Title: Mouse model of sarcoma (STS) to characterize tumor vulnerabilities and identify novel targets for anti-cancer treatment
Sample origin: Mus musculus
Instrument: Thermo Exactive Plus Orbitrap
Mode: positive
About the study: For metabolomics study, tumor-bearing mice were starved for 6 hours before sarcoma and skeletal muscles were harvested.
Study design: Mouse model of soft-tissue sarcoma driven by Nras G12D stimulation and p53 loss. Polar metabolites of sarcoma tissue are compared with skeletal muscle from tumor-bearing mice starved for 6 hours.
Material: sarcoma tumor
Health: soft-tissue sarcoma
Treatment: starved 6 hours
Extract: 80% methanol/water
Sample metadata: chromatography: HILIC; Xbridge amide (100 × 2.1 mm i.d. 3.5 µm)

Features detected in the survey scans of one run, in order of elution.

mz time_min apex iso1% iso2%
331.112 8.27 2.8e4 - -
279.159 8.27 2.5e4 - -
365.174 8.27 2.5e4 - -
238.093 8.27 2.4e4 - -
208.170 8.27 2.3e4 - -
141.051 8.27 2.3e4 - -
143.995 8.27 2.3e4 - -
119.084 8.27 2.2e4 - -
126.055 8.27 2.2e4 - -
142.086 8.27 2.1e4 - -
200.041 8.27 2.1e4 - -
177.007 8.27 2.0e4 - -
116.986 8.29 1.9e5 - -
144.033 8.29 1.8e5 - -
435.161 8.29 1.2e5 - -
128.071 8.29 1.1e5 - -
82.537 8.29 9.3e4 - -
120.102 8.29 6.7e4 - -
142.948 8.29 6.2e4 - -
102.066 8.29 4.8e4 - -
119.019 8.29 3.9e4 - -
155.974 8.29 3.6e4 - -
149.056 8.29 2.0e4 - -
202.056 8.29 1.9e4 - -
138.055 8.29 1.8e4 - -
304.162 8.32 9.7e4 - -
329.005 8.32 4.9e4 - -
372.188 8.32 4.6e4 - -
104.992 8.32 3.7e4 - -
142.134 8.32 3.5e4 - -
351.159 8.34 4.5e5 - -
127.098 8.34 3.0e5 - -
143.118 8.34 7.1e4 - -
116.082 8.34 5.8e4 - -
309.139 8.34 4.1e4 - -
349.100 8.34 2.6e4 - -
156.150 8.34 2.2e4 - -
265.070 8.36 4.3e5 - -
109.076 8.36 2.7e5 - -
475.203 8.36 2.6e5 - -
